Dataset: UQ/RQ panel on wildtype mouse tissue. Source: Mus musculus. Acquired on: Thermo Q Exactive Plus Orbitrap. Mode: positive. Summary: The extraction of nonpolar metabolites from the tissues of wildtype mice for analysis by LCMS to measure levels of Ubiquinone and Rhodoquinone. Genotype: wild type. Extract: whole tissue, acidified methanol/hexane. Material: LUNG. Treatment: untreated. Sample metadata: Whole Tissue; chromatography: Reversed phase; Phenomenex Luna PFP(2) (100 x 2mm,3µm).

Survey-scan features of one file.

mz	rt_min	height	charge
680.482	0.24	9.8e4	1
641.367	0.24	8.9e4	1
685.393	0.24	7.2e4	1
729.419	0.24	6.0e4	-
663.455	0.24	5.1e5	1
708.516	0.24	5.7e4	1
652.416	0.38	5.9e4	-
667.088	0.39	6.0e4	1
691.036	0.39	5.6e4	-
630.399	0.39	5.6e4	-
606.371	0.45	7.2e4	2
672.411	0.45	7.3e4	2
694.423	0.45	7.1e4	-
650.397	0.45	7.8e4	1
628.387	0.45	7.4e4	-
641.368	0.46	1.7e5	1
685.393	0.46	1.5e5	1
729.419	0.46	1.1e5	1
773.445	0.46	7.5e4	-
663.455	0.46	3.7e5	1
776.561	0.48	2.8e5	1
796.588	0.48	1.6e5	1
768.557	0.48	1.4e5	1
788.634	0.48	1.0e5	1
786.607	0.48	7.4e4	-
779.581	0.48	6.0e4	-
762.547	0.48	5.9e4	1
792.556	0.48	5.2e5	1
780.591	0.48	4.9e5	1
752.558	0.48	2.6e5	1
804.591	0.48	2.0e5	1
730.573	0.48	1.5e5	1
726.546	0.48	1.2e5	1
809.592	0.48	7.8e4	-
772.598	0.48	7.5e4	-
755.563	0.48	6.5e4	-
775.553	0.48	6.3e4	-
716.542	0.48	5.9e4	1
834.594	0.48	5.7e4	-
703.556	0.48	5.6e4	1
758.571	0.48	2.5e5	-
759.561	0.48	1.0e5	-
700.531	0.48	9.0e4	1
810.607	0.48	5.6e4	-
696.438	0.48	8.4e4	1
608.387	0.49	1.6e5	1
652.413	0.49	1.3e5	1
686.310	0.49	8.6e4	1
748.527	0.63	7.1e4	-
724.529	0.63	1.5e5	-
746.573	0.64	1.8e5	1
750.544	0.64	2.9e5	-
725.532	0.65	7.2e4	-
751.547	0.68	1.5e5	-
790.562	0.69	8.2e4	-
754.545	0.71	1.0e5	1
909.546	0.72	6.5e4	1
641.368	0.75	1.2e5	1
685.394	0.75	1.2e5	1
729.420	0.75	1.0e5	1
663.455	0.75	3.0e5	1
680.482	0.75	9.5e4	1
904.593	0.76	1.1e5	1
884.598	0.84	8.8e4	1
840.569	0.86	1.5e5	1
796.556	0.88	3.5e5	1
768.540	0.89	2.0e6	1
751.516	0.89	6.5e5	-
773.493	0.89	4.9e5	1
789.467	0.89	8.3e4	-
752.518	0.89	5.5e5	1
754.535	0.89	8.3e4	-
663.455	0.91	5.9e5	-
680.482	0.91	1.0e5	1
708.491	0.92	4.5e5	1
664.463	0.94	6.0e5	1
620.438	0.97	5.6e5	1
706.539	0.99	1.8e5	-
887.566	1.00	7.4e4	-
732.555	1.00	7.5e5	-
782.573	1.00	3.2e5	1
685.391	1.01	5.8e4	1
804.588	1.06	7.4e4	-
707.543	1.07	7.5e4	-
628.540	1.10	8.6e4	-
726.544	1.10	6.4e4	-
792.555	1.13	3.7e5	-
733.558	1.13	3.4e5	-
793.558	1.14	1.9e5	-
641.367	1.31	1.9e5	1
685.392	1.31	1.7e5	1
729.419	1.31	1.4e5	-
773.445	1.31	9.0e4	-
680.482	1.31	7.5e4	1
663.454	1.32	4.5e5	1
641.367	1.37	6.1e4	-
627.536	1.38	1.8e5	-
718.539	1.39	1.3e5	-
719.543	1.41	5.8e4	-
680.482	1.41	8.7e4	1
708.515	1.41	6.8e4	-
663.455	1.57	4.5e5	1
680.482	1.57	6.3e4	1
641.367	1.65	6.5e4	1
685.391	1.65	6.3e4	1
663.455	1.87	4.3e5	1
680.483	1.87	6.2e4	1
768.555	2.00	4.7e5	1
641.367	2.17	6.9e4	1
685.392	2.17	5.9e4	1
663.455	2.33	4.0e5	1
641.367	2.33	1.1e5	1
685.392	2.33	9.4e4	1
729.419	2.33	7.5e4	1
680.481	2.33	6.8e4	1
663.455	2.51	3.5e5	1
663.455	2.68	3.9e5	1
641.367	2.68	1.6e5	1
685.392	2.68	1.4e5	1
729.419	2.68	1.2e5	-
773.445	2.68	7.7e4	-
680.483	2.68	7.3e4	1
641.367	2.85	1.0e5	1
685.391	2.85	9.0e4	1
729.420	2.85	7.5e4	1
773.446	2.85	6.1e4	-
680.482	2.95	7.4e4	1
663.455	2.95	4.9e5	1
663.455	3.26	4.0e5	1
641.367	3.26	8.2e4	1
685.393	3.26	8.0e4	1
729.419	3.26	6.3e4	1
680.483	3.26	6.1e4	1
663.454	3.54	4.2e5	1
680.482	3.54	7.2e4	1
663.455	3.82	3.4e5	-
811.679	3.93	1.1e5	-
720.559	3.95	1.0e5	1
814.544	3.95	7.9e4	1
836.541	3.96	3.0e5	1
838.554	3.96	1.7e5	1
790.557	3.97	1.3e5	-
758.571	3.99	1.2e6	1
794.573	3.99	1.8e5	-
840.548	3.99	6.6e4	1
752.560	4.00	7.8e5	1
702.544	4.00	3.6e5	1
744.557	4.00	2.0e5	1
746.572	4.00	2.0e5	1
762.490	4.00	1.2e5	1
804.592	4.00	9.4e4	1
791.562	4.00	7.1e4	-
605.548	4.00	6.9e4	-
780.586	4.01	4.0e5	1
776.561	4.01	3.7e5	1
784.588	4.01	3.3e5	1
730.573	4.01	3.3e5	1
806.583	4.01	2.2e5	1
770.571	4.01	1.9e5	1
792.567	4.01	1.4e5	-
734.567	4.01	1.4e5	-
769.561	4.01	1.2e5	-
766.569	4.01	1.2e5	1
750.542	4.01	7.8e4	-
748.532	4.01	6.0e4	-
778.575	4.02	5.1e5	1
728.561	4.02	2.2e5	1
786.602	4.02	1.0e5	-
795.576	4.02	9.2e4	-
756.589	4.03	1.4e5	1
796.584	4.03	9.5e4	1
789.618	4.03	7.3e4	-
812.526	4.04	2.9e5	1
834.608	4.04	1.3e5	1
810.604	4.05	1.0e5	-
738.505	4.06	1.2e5	1
761.588	4.08	8.6e4	1
634.451	4.08	7.9e4	-
688.510	4.08	6.5e4	1
628.197	4.09	7.5e5	1
722.503	4.09	7.6e4	1
789.501	4.09	6.5e4	-
716.553	4.10	6.1e4	-
644.497	4.10	5.7e4	-
678.479	4.15	8.6e4	-
672.529	4.15	8.2e4	-
628.499	4.15	8.2e4	1
610.613	4.15	5.8e4	-
683.382	4.17	6.8e4	-
648.482	4.18	7.7e4	-
642.511	4.18	6.2e4	-
801.489	4.19	6.2e4	-
693.440	4.19	5.6e4	-
677.496	4.20	7.5e4	2
619.437	4.22	8.0e4	-
856.513	4.22	6.9e4	1
764.557	4.22	5.9e4	-
934.578	4.22	5.9e4	-
632.396	4.23	1.8e5	-
615.369	4.23	1.4e5	-
702.216	4.24	5.9e5	1
603.967	4.25	7.1e4	1
633.506	4.25	5.6e4	-
632.485	4.26	1.4e5	-
962.627	4.26	1.1e5	1
603.453	4.26	7.7e4	-
641.367	4.27	1.8e6	1
685.393	4.27	1.6e6	1
729.419	4.27	1.2e6	-
773.441	4.27	7.9e5	-
620.438	4.27	4.4e5	-
817.458	4.27	4.4e5	1
664.461	4.27	4.1e5	-
669.424	4.27	3.1e5	-
713.446	4.27	2.4e5	-
731.423	4.27	2.0e5	-
626.401	4.27	1.5e5	-
699.405	4.27	1.3e5	-
639.342	4.27	1.3e5	-
775.447	4.27	1.3e5	-
757.457	4.27	1.3e5	-
709.490	4.27	1.2e5	-
683.383	4.27	1.2e5	-
905.523	4.27	9.1e4	-
727.392	4.27	9.0e4	-
880.593	4.27	8.4e4	-
793.572	4.27	8.3e4	-
792.538	4.27	7.4e4	-
924.612	4.27	7.1e4	-
637.395	4.27	7.0e4	-
882.672	4.27	6.6e4	-
787.446	4.27	6.1e4	-
737.475	4.27	5.8e4	-
887.713	4.27	5.6e4	-
632.988	4.29	1.0e5	1
656.512	4.29	5.7e4	-
661.512	4.30	1.7e5	2
638.467	4.30	8.7e4	1
722.498	4.30	6.2e4	-
719.553	4.31	1.8e5	2
605.400	4.31	8.6e4	-
690.528	4.32	1.9e5	2
748.567	4.32	1.9e5	2
619.425	4.32	1.2e5	-
691.541	4.32	7.9e4	-
730.422	4.33	4.6e5	-
774.443	4.33	3.1e5	-
687.394	4.33	2.2e5	1
861.499	4.33	1.8e5	1
665.458	4.33	1.6e5	-
611.357	4.33	1.5e5	-
655.383	4.33	1.4e5	-
934.684	4.33	6.4e4	-
881.640	4.33	5.9e4	-
799.582	4.33	5.6e4	-
777.588	4.34	1.7e5	2
752.505	4.34	1.5e5	-
806.608	4.34	1.3e5	-
923.602	4.34	1.2e5	-
967.648	4.34	1.0e5	1
753.491	4.34	7.5e4	-
837.570	4.34	6.2e4	-
887.700	4.34	5.9e4	-
995.677	4.34	5.7e4	1
776.235	4.36	4.9e5	1
679.448	4.36	2.6e5	-
696.471	4.36	8.1e4	-
638.490	4.38	9.1e4	-
836.134	4.38	8.3e4	1
807.626	4.38	6.8e4	-
865.155	4.38	5.6e4	-
807.113	4.39	9.5e4	-
865.667	4.39	6.2e4	-
864.632	4.40	7.6e4	-
893.718	4.41	1.4e5	1
671.449	4.41	6.9e4	-
840.689	4.41	6.7e4	-
922.743	4.41	6.4e4	-
635.407	4.42	9.7e4	-
902.691	4.42	6.6e4	-
884.696	4.43	1.1e5	-
923.632	4.43	1.1e5	-
905.664	4.43	8.1e4	1
836.563	4.43	7.8e4	-
946.727	4.43	5.7e4	-
632.639	4.45	1.3e5	1
949.665	4.45	8.1e4	-
628.606	4.45	7.3e4	1
639.342	4.46	1.2e5	-
649.425	4.46	1.0e5	-
644.373	4.46	6.5e4	-
850.254	4.48	2.4e5	1
858.670	4.48	9.3e4	-
866.716	4.48	6.8e4	-
723.465	4.48	5.7e4	-
830.631	4.49	2.7e5	1
888.631	4.49	2.6e5	-
889.649	4.49	1.6e5	-
672.546	4.49	1.1e5	-
730.557	4.49	8.7e4	-
731.549	4.49	8.6e4	-
802.611	4.49	8.5e4	-
798.655	4.49	7.7e4	-
666.527	4.49	7.4e4	-
856.651	4.49	6.8e4	-
799.634	4.49	5.8e4	-
890.627	4.49	5.6e4	-
766.665	4.50	1.2e5	-
803.602	4.50	9.9e4	1
757.598	4.50	8.0e4	-
892.709	4.50	7.7e4	-
632.541	4.50	6.1e4	-
801.619	4.50	6.0e4	-
876.790	4.50	5.7e4	-
641.516	4.51	1.4e6	1
617.516	4.51	7.2e5	1
658.542	4.51	4.1e5	-
835.580	4.51	3.6e5	1
691.515	4.51	3.4e5	1
810.692	4.51	3.2e5	1
832.665	4.51	3.0e5	-
784.679	4.51	2.7e5	-
806.657	4.51	2.4e5	-
667.532	4.51	2.2e5	1
601.525	4.51	1.9e5	-
768.530	4.51	1.9e5	-
740.498	4.51	1.6e5	-
749.520	4.51	1.5e5	1
833.682	4.51	1.5e5	-
785.663	4.51	1.3e5	-
792.688	4.51	1.3e5	-
639.498	4.51	1.2e5	1
807.677	4.51	1.0e5	-
733.552	4.51	9.7e4	1
602.521	4.51	9.5e4	-
684.554	4.51	9.5e4	-
821.575	4.51	8.8e4	-
841.692	4.51	8.6e4	1
634.550	4.51	8.4e4	-
927.713	4.51	8.4e4	-
717.426	4.51	8.3e4	-
685.562	4.51	7.8e4	-
793.542	4.51	7.5e4	1
843.677	4.51	7.1e4	-
657.511	4.51	7.0e4	-
787.582	4.51	6.4e4	-
782.569	4.51	6.2e4	-
829.622	4.51	6.0e4	-
783.589	4.51	5.9e4	-
895.729	4.52	4.1e5	1
911.716	4.52	2.9e5	1
909.700	4.52	2.8e5	1
897.742	4.52	2.7e5	-
869.713	4.52	2.5e5	1
758.576	4.52	2.5e5	1
921.748	4.52	2.4e5	1
919.727	4.52	2.3e5	1
705.528	4.52	2.2e5	1
615.584	4.52	2.1e5	1
867.707	4.52	1.9e5	1
883.684	4.52	1.8e5	1
885.698	4.52	1.7e5	1
935.713	4.52	1.7e5	-
913.726	4.52	1.7e5	1
898.761	4.52	1.7e5	-
891.688	4.52	1.5e5	-
917.702	4.52	1.5e5	1
933.695	4.52	1.4e5	1
871.727	4.52	1.3e5	-
938.738	4.52	1.1e5	-
939.750	4.52	1.1e5	1
605.537	4.52	1.0e5	-
671.471	4.52	9.8e4	-
908.674	4.52	9.7e4	-
841.666	4.52	9.6e4	-
788.623	4.52	8.6e4	-
959.796	4.52	8.4e4	-
931.685	4.52	8.3e4	1
693.447	4.52	8.2e4	1
929.712	4.52	8.1e4	-
777.559	4.52	7.9e4	-
924.790	4.52	7.5e4	-
673.474	4.52	7.3e4	-
655.484	4.52	7.2e4	-
905.649	4.52	7.1e4	-
755.587	4.52	6.9e4	-
879.741	4.52	6.9e4	-
839.668	4.52	6.7e4	-
945.733	4.52	6.6e4	-
707.470	4.52	6.5e4	-
953.723	4.52	6.0e4	-
721.483	4.52	5.8e4	-
686.559	4.53	2.4e5	1
941.712	4.53	1.9e5	1
607.392	4.53	1.7e5	1
962.781	4.53	1.5e5	1
744.569	4.53	1.4e5	-
812.514	4.53	1.1e5	-
719.548	4.53	1.0e5	-
874.804	4.53	1.0e5	-
